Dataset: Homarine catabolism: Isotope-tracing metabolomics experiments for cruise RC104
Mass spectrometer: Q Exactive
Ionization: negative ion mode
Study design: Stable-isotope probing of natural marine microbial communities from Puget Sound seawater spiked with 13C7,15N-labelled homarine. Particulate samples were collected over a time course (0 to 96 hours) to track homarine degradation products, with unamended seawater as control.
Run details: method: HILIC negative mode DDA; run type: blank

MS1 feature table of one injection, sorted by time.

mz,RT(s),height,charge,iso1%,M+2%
135.0346,413,1.1e4,-,-,-
294.9030,415,2.2e4,-,-,-
212.8764,415,1.5e4,-,-,-
312.0107,415,1.4e4,-,-,-
123.6524,415,1.1e4,-,-,-
61.0167,417,8.0e4,-,-,-
211.9117,418,4.4e4,-,-,-
95.9843,418,1.2e4,-,-,-
211.2789,419,3.9e4,-,-,-
88.0390,419,3.8e4,-,-,-
177.0772,419,1.6e4,-,-,-
310.8773,419,1.4e4,-,-,-
236.1242,419,1.3e4,-,-,-
92.0240,420,6.8e4,-,-,-
145.0508,420,6.7e4,-,-,-
120.0554,420,4.7e4,-,-,-
105.0445,420,4.2e4,-,-,-
134.0347,420,4.2e4,-,-,-
136.0504,420,3.9e4,-,-,-
150.0662,420,3.8e4,-,-,-
110.0347,420,3.1e4,-,-,-
130.0398,420,3.1e4,-,-,-
186.0776,420,2.9e4,-,-,-
157.0509,420,2.6e4,-,-,-
111.0550,420,2.6e4,-,-,-
68.0129,420,2.5e4,-,-,-
97.0394,420,2.4e4,-,-,-
134.0712,420,2.3e4,-,-,-
65.9972,420,1.7e4,-,-,-
74.0234,420,1.5e4,-,-,-
114.9330,420,1.4e4,-,-,-
112.9842,420,1.2e4,-,-,-
101.0231,420,1.2e4,-,-,-
175.0616,420,1.2e4,-,-,-
61.0168,422,7.7e4,-,-,-
163.0614,422,3.0e4,-,-,-
173.0823,422,1.8e4,-,-,-
273.9164,424,1.5e4,-,-,-
141.0002,426,7.1e4,-,-,-
106.9423,427,3.9e4,-,-,-
103.9189,427,3.1e4,-,-,-
63.9912,427,2.5e4,-,-,-
188.0919,427,2.2e4,-,-,-
117.0544,427,1.7e4,-,-,-
105.9346,430,3.7e4,-,-,-
117.0908,430,1.4e4,-,-,-
87.0074,430,1.4e4,-,-,-
121.0394,431,1.2e4,-,-,-
212.1324,432,2.7e4,-,-,-
272.0182,432,2.2e4,-,-,-
182.9304,432,1.3e4,-,-,-
98.9324,432,1.2e4,-,-,-
118.9407,433,2.1e4,-,-,-
212.8761,433,1.7e4,-,-,-
194.9388,433,1.5e4,-,-,-
61.0031,433,1.4e4,-,-,-
172.9569,435,6.1e4,-,-,-
123.9008,435,4.3e4,-,-,-
131.0350,435,2.8e4,-,-,-
212.1224,438,1.7e4,-,-,-
157.0103,438,1.6e4,-,-,-
115.0055,438,1.2e4,-,-,-
172.0617,438,1.2e4,-,-,-
156.0556,438,1.1e4,-,-,-
61.0166,439,7.5e4,-,-,-
134.0347,439,3.5e4,-,-,-
118.0398,439,3.0e4,-,-,-
90.0084,439,1.5e4,-,-,-
177.0772,439,1.5e4,-,-,-
145.0508,440,6.7e4,-,-,-
92.0240,440,5.9e4,-,-,-
120.0554,440,5.1e4,-,-,-
130.0398,440,3.7e4,-,-,-
147.0665,440,3.1e4,-,-,-
186.0776,440,2.2e4,-,-,-
143.9144,440,2.2e4,-,-,-
93.0081,440,1.9e4,-,-,-
175.0615,440,1.7e4,-,-,-
198.0778,440,1.4e4,-,-,-
144.0555,440,1.4e4,-,-,-
138.9403,440,1.2e4,-,-,-
334.8958,440,1.1e4,-,-,-
65.0132,441,4.9e4,-,-,-
136.0504,441,4.5e4,-,-,-
111.0550,441,3.3e4,-,-,-
100.0390,441,2.0e4,-,-,-
134.0711,441,1.8e4,-,-,-
94.9124,441,1.2e4,-,-,-
132.0191,441,1.1e4,-,-,-
105.9346,443,2.5e4,-,-,-
145.9695,444,1.5e4,-,-,-
130.0861,446,2.5e4,-,-,-
76.9867,446,1.9e4,-,-,-
96.0077,446,1.6e4,-,-,-
147.0188,446,1.1e4,-,-,-
148.0505,448,3.9e4,-,-,-
141.0002,450,7.1e4,-,-,-
212.8739,450,5.1e4,-,-,-
211.2791,450,4.8e4,-,-,-
246.9293,450,4.4e4,-,-,-
134.9593,450,1.6e4,-,-,-
236.1243,452,1.4e4,-,-,-
160.9532,452,1.3e4,-,-,-
164.0455,452,1.1e4,-,-,-
134.0347,453,5.4e4,-,-,-
133.0507,453,4.9e4,-,-,-
130.0398,453,4.7e4,-,-,-
118.0398,453,4.7e4,-,-,-
150.0662,453,4.4e4,-,-,-
159.0664,453,3.9e4,-,-,-
107.0238,453,3.3e4,-,-,-
212.0172,453,3.2e4,-,-,-
212.2370,453,2.3e4,-,-,-
112.9843,456,1.6e4,-,-,-
161.0444,457,1.9e4,-,-,-
94.0285,457,1.1e4,-,-,-
76.9867,461,1.5e4,-,-,-
105.9881,463,4.9e4,-,-,-
292.1914,463,1.5e4,-,-,-
222.9106,463,1.4e4,-,-,-
244.9052,463,1.2e4,-,-,-
61.1147,466,6.0e4,-,-,-
115.0387,466,3.0e4,-,-,-
133.0507,466,1.9e4,-,-,-
141.0181,466,1.8e4,-,-,-
101.0343,466,1.1e4,-,-,-
129.0181,467,2.3e4,-,-,-
101.0231,467,1.3e4,-,-,-
225.9427,467,1.2e4,-,-,-
256.0856,467,1.0e4,-,-,-
150.0161,469,2.9e4,-,-,-
102.9874,469,2.9e4,-,-,-
84.9894,469,1.6e4,-,-,-
94.9916,470,1.6e4,-,-,-
141.0002,471,5.9e4,-,-,-
124.9901,471,4.7e4,-,-,-
167.9307,471,1.3e4,-,-,-
206.9365,471,1.2e4,-,-,-
168.0142,471,1.1e4,-,-,-
114.9004,472,1.9e4,-,-,-
211.2784,474,3.2e4,-,-,-
61.0171,475,5.9e4,-,-,-
130.0398,475,3.7e4,-,-,-
118.0398,475,3.7e4,-,-,-
61.0021,475,1.4e4,-,-,-
211.9114,476,3.6e4,-,-,-
131.0350,476,3.2e4,-,-,-
181.9579,476,1.4e4,-,-,-
119.0237,476,1.1e4,-,-,-
212.2362,478,2.5e4,-,-,-
159.0664,478,1.8e4,-,-,-
111.0550,479,4.1e4,-,-,-
222.9141,479,2.9e4,-,-,-
212.0250,479,1.6e4,-,-,-
292.1915,479,1.3e4,-,-,-
76.9867,479,1.2e4,-,-,-
211.2786,480,3.9e4,-,-,-
121.0282,480,3.3e4,-,-,-
119.0601,480,1.2e4,-,-,-
212.3615,480,1.1e4,-,-,-
262.9034,482,1.7e4,-,-,-
280.9052,482,1.5e4,-,-,-
119.9776,482,1.3e4,-,-,-
98.9325,482,1.2e4,-,-,-
152.0455,482,1.0e4,-,-,-
164.0342,483,2.3e4,-,-,-
312.9013,483,2.0e4,-,-,-
131.0351,484,4.5e4,-,-,-
148.0505,484,4.1e4,-,-,-
133.0507,484,3.7e4,-,-,-
157.0509,484,3.3e4,-,-,-
159.0666,484,3.1e4,-,-,-
170.9959,484,1.4e4,-,-,-
96.9104,484,1.0e4,-,-,-
134.0347,486,4.2e4,-,-,-
134.0711,486,1.7e4,-,-,-
149.0457,486,1.6e4,-,-,-
137.9855,486,1.4e4,-,-,-
157.0107,486,1.2e4,-,-,-
194.9387,486,1.1e4,-,-,-
160.0506,486,1.1e4,-,-,-
117.9274,487,2.2e4,-,-,-
214.9330,487,1.7e4,-,-,-
198.0778,487,1.4e4,-,-,-
116.0241,487,1.1e4,-,-,-
101.0594,488,5.8e4,-,-,-
99.9244,488,2.3e4,-,-,-
173.0823,488,2.0e4,-,-,-
141.0002,490,7.4e4,-,-,-
61.1149,490,6.7e4,-,-,-
141.9652,490,1.9e4,-,-,-
61.0040,490,1.2e4,-,-,-
61.0054,490,1.2e4,-,-,-
132.8666,491,2.9e4,-,-,-
119.0337,491,1.7e4,-,-,-
188.9535,491,1.5e4,-,-,-
82.0479,491,1.4e4,-,-,-
211.7862,491,1.3e4,-,-,-
212.1323,492,3.1e4,-,-,-
87.0074,492,1.5e4,-,-,-
228.0693,494,2.2e4,-,-,-
134.8636,494,1.8e4,-,-,-
61.0166,495,6.3e4,-,-,-
156.9384,495,1.8e4,-,-,-
240.9456,496,1.2e4,-,-,-
173.9766,498,1.2e4,-,-,-
272.0183,498,1.1e4,-,-,-
165.0771,499,1.7e4,-,-,-
160.9532,499,1.2e4,-,-,-
159.8857,499,1.1e4,-,-,-
78.9655,499,1.0e4,-,-,-
172.9758,500,4.4e4,-,-,-
211.9130,500,1.7e4,-,-,-
211.0664,500,1.4e4,-,-,-
94.9852,500,1.1e4,-,-,-
198.9553,501,3.1e4,-,-,-
222.9106,501,1.2e4,-,-,-
135.0664,501,1.1e4,-,-,-
94.0285,501,1.1e4,-,-,-
110.0346,503,5.3e4,-,-,-
68.0128,503,4.6e4,-,-,-
121.0506,503,4.2e4,-,-,-
238.9481,503,3.5e4,-,-,-
182.9547,503,1.5e4,-,-,-
112.0391,503,1.2e4,-,-,-
135.0551,503,1.2e4,-,-,-
156.9420,504,5.6e4,-,-,-
148.9607,504,5.2e4,-,-,-
131.0350,504,4.4e4,-,-,-
178.8143,504,2.4e4,-,-,-
174.9734,504,1.5e4,-,-,-
176.8163,504,1.1e4,-,-,-
96.9343,505,2.4e4,-,-,-
190.9740,505,2.3e4,-,-,-
160.8482,505,1.8e4,-,-,-
256.9462,505,1.8e4,-,-,-
304.9201,505,1.3e4,-,-,-
61.9838,505,1.2e4,-,-,-
171.0666,507,3.9e4,-,-,-
142.9619,507,2.1e4,-,-,-
162.0774,507,1.1e4,-,-,-
268.0707,508,1.6e4,-,-,-
211.2787,511,4.1e4,-,-,-
254.8816,511,3.9e4,-,-,-
176.9009,512,1.3e4,-,-,-
173.0459,513,2.1e4,-,-,-
194.8990,513,1.8e4,-,-,-
212.1234,513,1.6e4,-,-,-
119.0238,513,1.4e4,-,-,-
135.0346,513,1.0e4,-,-,-
148.1120,515,5.8e4,-,-,-
212.1307,515,4.2e4,-,-,-
61.0356,515,3.5e4,-,-,-
61.0139,515,2.9e4,-,-,-
127.0500,515,1.6e4,-,-,-
148.0505,516,6.2e4,-,-,-
245.8075,516,3.3e4,-,-,-
80.9286,516,2.2e4,-,-,-
141.0002,517,7.9e4,-,-,-
163.0614,517,7.2e4,-,-,-
107.0430,517,7.2e4,-,-,-
157.0508,517,6.4e4,-,-,-
80.9107,517,6.0e4,-,-,-
171.0666,517,6.0e4,-,-,-
131.0350,517,6.0e4,-,-,-
110.0346,517,5.9e4,-,-,-
124.0503,517,5.4e4,-,-,-
107.0237,517,5.2e4,-,-,-
159.0665,517,5.1e4,-,-,-
122.0347,517,4.8e4,-,-,-
147.0664,517,4.5e4,-,-,-
97.0393,517,4.4e4,-,-,-
66.0084,517,3.8e4,-,-,-
121.0394,517,3.7e4,-,-,-
168.0491,517,3.5e4,-,-,-
63.9994,517,3.5e4,-,-,-
134.0711,517,3.1e4,-,-,-
113.0342,517,2.9e4,-,-,-
108.0553,517,2.6e4,-,-,-
149.0457,517,2.5e4,-,-,-
173.0823,517,2.4e4,-,-,-
160.0505,517,1.9e4,-,-,-
133.0394,517,1.7e4,-,-,-
202.0725,517,1.5e4,-,-,-
68.0128,518,6.8e4,-,-,-
61.0360,518,6.7e4,-,-,-
205.9000,518,5.6e4,-,-,-
212.0163,518,4.1e4,-,-,-
133.0314,518,3.1e4,-,-,-
179.8432,518,2.6e4,-,-,-
108.0189,518,2.2e4,-,-,-
78.9302,518,1.8e4,-,-,-
123.6876,518,1.7e4,-,-,-
162.8399,519,5.1e4,-,-,-
138.9061,519,4.6e4,-,-,-
158.8439,519,4.2e4,-,-,-
358.8728,519,4.1e4,-,-,-
93.0080,519,3.1e4,-,-,-
198.8242,519,2.6e4,-,-,-
61.0255,519,2.4e4,-,-,-
468.8634,519,1.9e4,-,-,-
243.8094,519,1.7e4,-,-,-
258.8130,519,1.7e4,-,-,-
356.8749,521,4.7e4,-,-,-
243.7649,521,4.0e4,-,-,-
455.8683,521,3.9e4,-,-,-
459.8641,521,3.8e4,-,-,-
181.8412,521,3.0e4,-,-,-
146.0235,521,2.8e4,-,-,-
198.0778,521,2.3e4,-,-,-
212.1229,521,2.0e4,-,-,-
228.8768,521,1.4e4,-,-,-
212.8743,522,6.7e4,-,-,-
211.2786,522,5.9e4,-,-,-
457.8661,522,5.5e4,-,-,-
260.7402,522,4.9e4,-,-,-
233.9314,522,3.3e4,-,-,-
212.0183,522,3.3e4,-,-,-
470.8611,522,2.6e4,-,-,-
206.1621,522,2.2e4,-,-,-
123.6672,522,1.6e4,-,-,-
304.7285,522,1.5e4,-,-,-
88.0390,523,6.1e4,-,-,-
80.9108,523,5.5e4,-,-,-
78.9130,523,4.6e4,-,-,-
266.7340,523,4.0e4,-,-,-
78.9220,523,3.8e4,-,-,-
143.9194,523,3.3e4,-,-,-
61.0033,523,2.2e4,-,-,-
212.0252,523,2.0e4,-,-,-
78.9046,523,1.9e4,-,-,-
115.0386,523,1.8e4,-,-,-
235.9296,523,1.7e4,-,-,-
160.8419,524,7.5e4,-,-,-
91.0207,524,6.9e4,-,-,-
141.9214,524,3.2e4,-,-,-
80.9021,524,2.2e4,-,-,-
80.9201,525,5.5e4,-,-,-
298.6864,525,5.3e4,-,-,-
389.6681,525,5.0e4,-,-,-
136.9082,525,3.4e4,-,-,-
118.9100,525,2.4e4,-,-,-
354.8770,525,1.9e4,-,-,-
94.9916,525,1.5e4,-,-,-
300.6844,527,5.2e4,-,-,-
373.6062,527,2.9e4,-,-,-
298.6838,528,5.5e4,-,-,-
216.8972,528,3.2e4,-,-,-
108.0553,528,3.0e4,-,-,-
92.0492,528,2.8e4,-,-,-
98.9655,529,4.7e4,-,-,-
212.1320,529,4.0e4,-,-,-
377.6020,529,3.4e4,-,-,-
96.9835,529,2.4e4,-,-,-
80.9287,529,2.3e4,-,-,-
393.6640,529,2.0e4,-,-,-
160.9483,529,2.0e4,-,-,-
61.9980,530,4.9e4,-,-,-
178.8989,530,2.4e4,-,-,-
245.7627,530,1.8e4,-,-,-
90.9321,530,1.4e4,-,-,-
391.6660,532,5.9e4,-,-,-
218.8952,532,5.1e4,-,-,-
169.8485,532,4.8e4,-,-,-
200.8221,532,3.3e4,-,-,-
220.8931,532,2.6e4,-,-,-
239.1395,532,2.3e4,-,-,-
231.9336,532,1.6e4,-,-,-
115.0387,533,1.1e4,-,-,-
111.0550,534,5.3e4,-,-,-
375.6042,534,4.5e4,-,-,-
65.9972,534,3.9e4,-,-,-
108.0190,534,3.1e4,-,-,-
113.0343,534,2.2e4,-,-,-
80.9288,534,2.1e4,-,-,-
146.0963,534,1.8e4,-,-,-
122.9663,534,1.6e4,-,-,-
78.9301,534,1.5e4,-,-,-
150.0661,535,6.1e4,-,-,-
138.0660,535,5.4e4,-,-,-
86.0234,535,5.3e4,-,-,-
307.6769,535,4.9e4,-,-,-
150.0298,535,1.4e4,-,-,-
160.9531,535,1.2e4,-,-,-
61.0361,537,3.7e4,-,-,-
80.8771,538,2.0e4,-,-,-
110.0428,538,1.6e4,-,-,-
158.9553,538,1.4e4,-,-,-
115.0499,538,1.1e4,-,-,-
125.0344,539,3.2e4,-,-,-
202.8199,539,2.3e4,-,-,-
78.9304,539,1.4e4,-,-,-
143.9144,540,1.4e4,-,-,-
78.7367,540,1.2e4,-,-,-
172.9569,540,1.1e4,-,-,-
116.0704,540,1.1e4,-,-,-
212.8743,541,6.6e4,-,-,-
211.2792,541,5.1e4,-,-,-
300.6844,541,4.7e4,-,-,-
196.8969,541,2.9e4,-,-,-
